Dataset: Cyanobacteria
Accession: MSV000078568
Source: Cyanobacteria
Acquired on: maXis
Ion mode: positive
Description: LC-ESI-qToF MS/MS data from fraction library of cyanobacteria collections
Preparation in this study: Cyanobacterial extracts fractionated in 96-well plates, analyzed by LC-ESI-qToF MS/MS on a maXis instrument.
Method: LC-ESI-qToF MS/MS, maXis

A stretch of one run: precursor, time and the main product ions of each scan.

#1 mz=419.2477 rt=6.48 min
1) 106.961 | 0.706
2) 149.026 | 1.000
3) 151.121 | 0.694
4) 165.088 | 0.553
5) 168.992 | 0.647
6) 175.109 | 0.553
7) 195.050 | 0.565
8) 205.163 | 0.600
9) 217.927 | 0.659
10) 225.133 | 0.706
11) 243.952 | 0.553
12) 290.195 | 0.682
13) 417.206 | 0.753
14) 417.251 | 0.776

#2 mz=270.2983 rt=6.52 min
1) 134.997 | 0.980
2) 142.060 | 0.755
3) 152.953 | 0.775
4) 194.073 | 1.000
5) 197.126 | 0.877
6) 215.052 | 0.735
7) 233.047 | 0.898
8) 248.903 | 0.735
9) 253.194 | 1.000
10) 255.259 | 0.898

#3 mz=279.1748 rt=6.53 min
1) 110.105 | 0.626
2) 135.118 | 0.527
3) 149.023 | 1.000
4) 159.114 | 0.506
5) 174.139 | 0.549
6) 191.099 | 0.670
7) 196.910 | 0.539
8) 211.984 | 0.681
9) 212.016 | 0.539
10) 214.915 | 0.527
11) 227.128 | 0.560
12) 241.155 | 0.659
13) 248.103 | 0.780
14) 277.211 | 0.516

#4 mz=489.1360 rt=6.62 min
1) 133.083 | 0.494
2) 189.167 | 0.483
3) 220.933 | 0.596
4) 221.108 | 0.494
5) 227.077 | 0.539
6) 235.096 | 0.517
7) 333.048 | 0.528
8) 401.161 | 0.573
9) 402.233 | 0.573
10) 425.238 | 0.573
11) 467.800 | 0.494
12) 485.853 | 0.517
13) 487.212 | 1.000
14) 487.334 | 0.821

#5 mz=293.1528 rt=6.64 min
1) 116.070 | 0.305
2) 135.064 | 0.279
3) 149.020 | 0.347
4) 158.967 | 0.284
5) 160.130 | 1.000
6) 161.136 | 0.353
7) 181.049 | 0.258
8) 207.093 | 0.332
9) 219.091 | 0.268
10) 227.068 | 0.274
11) 231.134 | 0.268
12) 272.041 | 0.274
13) 273.220 | 0.811
14) 291.196 | 0.274

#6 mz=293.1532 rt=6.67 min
1) 117.071 | 0.292
2) 119.029 | 0.369
3) 121.068 | 0.399
4) 135.080 | 0.322
5) 140.110 | 0.369
6) 143.089 | 0.345
7) 149.024 | 0.708
8) 160.133 | 1.000
9) 179.067 | 0.298
10) 241.920 | 0.315
11) 261.131 | 0.292
12) 269.066 | 0.298
13) 273.220 | 0.434
14) 291.114 | 0.405

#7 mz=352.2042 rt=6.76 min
1) 105.072 | 0.714
2) 107.051 | 0.800
3) 119.088 | 0.757
4) 121.111 | 0.686
5) 137.088 | 0.943
6) 143.081 | 0.700
7) 169.102 | 0.714
8) 179.083 | 0.686
9) 223.156 | 0.714
10) 270.196 | 0.686
11) 291.195 | 1.000
12) 317.182 | 0.728
13) 318.161 | 0.714
14) 350.186 | 0.714

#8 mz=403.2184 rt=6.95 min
1) 181.083 | 0.453
2) 217.163 | 0.509
3) 226.957 | 0.518
4) 252.083 | 0.472
5) 265.212 | 0.611
6) 275.178 | 0.416
7) 284.098 | 0.463
8) 301.147 | 0.463
9) 333.915 | 0.518
10) 357.208 | 0.426
11) 384.931 | 0.537
12) 387.260 | 1.000
13) 401.170 | 0.740
14) 401.233 | 0.574

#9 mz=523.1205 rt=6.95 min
1) 148.997 | 0.434
2) 161.998 | 0.639
3) 194.042 | 0.467
4) 244.078 | 0.549
5) 249.000 | 0.401
6) 259.104 | 0.451
7) 272.212 | 0.484
8) 279.156 | 0.451
9) 281.118 | 0.410
10) 369.150 | 0.689
11) 411.211 | 1.000
12) 425.165 | 0.434
13) 429.765 | 0.426
14) 453.171 | 0.459

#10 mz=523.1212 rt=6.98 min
1) 135.083 | 0.463
2) 173.071 | 0.329
3) 239.928 | 0.336
4) 244.077 | 0.678
5) 245.082 | 0.430
6) 258.091 | 0.577
7) 300.189 | 0.389
8) 363.209 | 0.336
9) 397.194 | 0.490
10) 411.207 | 1.000
11) 412.209 | 0.604
12) 443.181 | 0.436
13) 447.182 | 0.336
14) 521.343 | 0.456

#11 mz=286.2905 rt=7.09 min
1) 116.070 | 0.208
2) 127.146 | 0.161
3) 145.127 | 0.168
4) 170.956 | 0.161
5) 201.195 | 0.237
6) 225.011 | 0.186
7) 252.739 | 0.186
8) 253.195 | 0.186
9) 255.877 | 0.175
10) 264.103 | 0.197
11) 268.302 | 0.332
12) 284.167 | 0.204
13) 284.297 | 0.420
14) 284.329 | 1.000

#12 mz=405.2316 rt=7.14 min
1) 163.108 | 0.598
2) 177.093 | 0.585
3) 229.131 | 0.598
4) 237.164 | 0.624
5) 271.095 | 0.571
6) 271.125 | 0.598
7) 282.168 | 0.571
8) 283.202 | 0.546
9) 328.154 | 0.559
10) 343.228 | 0.779
11) 363.101 | 0.585
12) 376.671 | 0.533
13) 387.248 | 1.000
14) 389.197 | 0.637

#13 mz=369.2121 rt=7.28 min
1) 113.095 | 0.134
2) 123.120 | 0.155
3) 167.089 | 0.152
4) 196.042 | 0.149
5) 214.167 | 0.128
6) 227.103 | 0.128
7) 262.074 | 0.137
8) 280.994 | 0.161
9) 292.238 | 0.173
10) 293.208 | 0.137
11) 295.899 | 0.128
12) 300.917 | 0.137
13) 353.213 | 0.125
14) 367.222 | 1.000

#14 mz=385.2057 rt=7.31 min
1) 157.059 | 0.118
2) 181.081 | 0.115
3) 257.151 | 0.121
4) 298.193 | 0.238
5) 311.203 | 0.113
6) 319.228 | 0.151
7) 335.204 | 0.142
8) 339.193 | 1.000
9) 340.195 | 0.430
10) 341.199 | 0.146
11) 367.223 | 0.222
12) 383.171 | 0.643
13) 383.217 | 0.137
14) 383.258 | 0.092

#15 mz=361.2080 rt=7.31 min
1) 110.036 | 0.103
2) 123.043 | 0.131
3) 173.092 | 0.160
4) 193.115 | 0.160
5) 233.150 | 0.146
6) 234.201 | 0.103
7) 235.131 | 0.289
8) 274.189 | 1.000
9) 275.159 | 0.150
10) 275.191 | 0.553
11) 315.147 | 0.115
12) 316.153 | 0.175
13) 343.222 | 0.148
14) 359.241 | 0.108

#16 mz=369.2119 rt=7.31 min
1) 105.072 | 0.180
2) 121.100 | 0.346
3) 142.076 | 0.158
4) 144.092 | 0.176
5) 185.129 | 0.216
6) 201.052 | 0.162
7) 224.159 | 0.176
8) 263.145 | 0.191
9) 268.260 | 0.166
10) 293.210 | 0.223
11) 321.267 | 0.176
12) 329.241 | 0.281
13) 353.064 | 0.187
14) 367.225 | 1.000

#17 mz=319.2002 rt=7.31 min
1) 102.047 | 0.303
2) 105.068 | 0.303
3) 107.089 | 0.461
4) 119.089 | 0.368
5) 128.062 | 0.296
6) 145.101 | 0.513
7) 153.091 | 0.520
8) 162.167 | 0.322
9) 197.155 | 0.368
10) 255.192 | 0.428
11) 275.203 | 1.000
12) 301.216 | 0.335
13) 303.230 | 0.441
14) 317.209 | 0.710

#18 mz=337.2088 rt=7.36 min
1) 110.035 | 0.040
2) 121.062 | 0.072
3) 123.042 | 0.046
4) 193.118 | 0.075
5) 221.150 | 0.056
6) 222.159 | 0.197
7) 223.165 | 0.044
8) 237.144 | 0.064
9) 251.159 | 0.045
10) 263.161 | 1.000
11) 264.165 | 0.138
12) 275.200 | 0.047
13) 292.237 | 0.040
14) 319.223 | 0.104

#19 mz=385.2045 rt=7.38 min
1) 216.124 | 0.087
2) 217.120 | 0.156
3) 222.126 | 0.083
4) 258.157 | 0.349
5) 259.158 | 0.103
6) 275.158 | 0.094
7) 299.160 | 1.000
8) 300.167 | 0.216
9) 311.179 | 0.098
10) 324.924 | 0.078
11) 339.193 | 0.175
12) 367.224 | 0.353
13) 383.168 | 0.378
14) 383.211 | 0.075

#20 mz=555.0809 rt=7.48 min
1) 104.985 | 0.125
2) 163.000 | 0.116
3) 177.116 | 0.118
4) 245.080 | 0.143
5) 258.086 | 0.305
6) 272.192 | 0.151
7) 343.228 | 0.114
8) 361.287 | 0.118
9) 411.207 | 0.337
10) 443.189 | 0.205
11) 476.157 | 1.000
12) 477.161 | 0.209
13) 479.157 | 0.209
14) 553.363 | 0.116

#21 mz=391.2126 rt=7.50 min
1) 113.132 | 0.292
2) 214.175 | 0.323
3) 215.192 | 0.267
4) 253.109 | 0.292
5) 289.976 | 0.267
6) 311.255 | 0.348
7) 321.234 | 0.366
8) 323.080 | 0.273
9) 331.221 | 0.286
10) 349.219 | 0.385
11) 366.895 | 0.280
12) 371.234 | 0.310
13) 388.243 | 0.435
14) 389.246 | 1.000

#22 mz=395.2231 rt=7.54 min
1) 110.032 | 0.217
2) 125.061 | 0.237
3) 149.021 | 0.257
4) 161.055 | 0.263
5) 209.135 | 0.227
6) 225.162 | 0.232
7) 243.946 | 0.257
8) 270.987 | 0.222
9) 314.049 | 0.263
10) 315.889 | 0.232
11) 330.885 | 0.227
12) 333.246 | 0.248
13) 356.256 | 0.278
14) 393.207 | 1.000

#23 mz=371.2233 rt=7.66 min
1) 115.866 | 0.634
2) 138.135 | 0.578
3) 149.133 | 0.522
4) 164.966 | 0.545
5) 177.162 | 0.556
6) 199.142 | 0.533
7) 201.035 | 0.545
8) 215.926 | 0.678
9) 236.894 | 0.533
10) 261.141 | 0.522
11) 309.220 | 1.000
12) 337.163 | 0.744
13) 368.415 | 0.533
14) 369.268 | 0.622

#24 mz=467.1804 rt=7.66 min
1) 125.028 | 0.478
2) 138.037 | 1.000
3) 147.082 | 0.333
4) 161.134 | 0.352
5) 167.078 | 0.371
6) 185.120 | 0.365
7) 214.167 | 0.346
8) 219.108 | 0.340
9) 223.066 | 0.333
10) 244.117 | 0.340
11) 278.104 | 0.516
12) 326.109 | 0.811
13) 431.260 | 0.321
14) 451.357 | 0.352

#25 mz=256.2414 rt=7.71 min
1) 102.091 | 0.774
2) 108.843 | 1.000
3) 117.092 | 0.677
4) 131.091 | 0.935
5) 135.120 | 0.742
6) 157.101 | 0.677
7) 169.101 | 0.871
8) 189.130 | 0.806
9) 189.163 | 0.774
10) 194.118 | 0.838
11) 194.954 | 1.000
12) 196.178 | 0.855
13) 240.263 | 0.693
14) 251.107 | 0.790

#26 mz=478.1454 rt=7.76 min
1) 135.014 | 0.817
2) 151.143 | 0.648
3) 175.097 | 0.662
4) 226.950 | 0.648
5) 272.116 | 0.662
6) 273.131 | 0.746
7) 331.173 | 0.704
8) 337.215 | 0.634
9) 366.240 | 1.000
10) 367.249 | 0.761
11) 369.203 | 0.986
12) 394.240 | 0.704
13) 408.471 | 0.788
14) 411.248 | 0.761

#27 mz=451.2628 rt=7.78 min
1) 169.111 | 0.234
2) 284.038 | 0.180
3) 307.189 | 0.549
4) 307.235 | 0.266
5) 308.193 | 0.893
6) 309.203 | 1.000
7) 309.249 | 0.242
8) 310.207 | 0.311
9) 335.233 | 0.176
10) 351.127 | 0.176
11) 374.175 | 0.217
12) 385.233 | 0.193
13) 417.293 | 0.184
14) 433.284 | 0.225

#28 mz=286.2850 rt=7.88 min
1) 103.076 | 0.519
2) 104.862 | 0.506
3) 135.989 | 0.688
4) 155.079 | 0.532
5) 171.115 | 0.545
6) 187.080 | 0.558
7) 228.132 | 0.688
8) 231.102 | 0.623
9) 247.892 | 0.558
10) 263.878 | 0.506
11) 270.098 | 0.662
12) 284.212 | 0.753
13) 284.262 | 0.506
14) 284.330 | 1.000

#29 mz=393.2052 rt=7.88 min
1) 109.064 | 0.906
2) 115.997 | 0.811
3) 179.986 | 0.773
4) 220.941 | 1.000
5) 304.178 | 1.000
6) 309.987 | 0.792
7) 319.273 | 0.849
8) 322.828 | 0.849
9) 345.251 | 0.830
10) 353.188 | 0.849
11) 354.165 | 0.962
12) 365.998 | 0.792
13) 373.274 | 0.849
14) 390.241 | 0.811

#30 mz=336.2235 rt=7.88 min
1) 129.049 | 0.129
2) 135.007 | 0.140
3) 135.123 | 0.146
4) 156.097 | 0.167
5) 183.120 | 0.129
6) 186.031 | 0.170
7) 195.087 | 0.129
8) 219.170 | 0.132
9) 224.129 | 1.000
10) 273.134 | 0.134
11) 277.178 | 0.137
12) 295.171 | 0.152
13) 334.305 | 0.126
14) 334.348 | 0.140
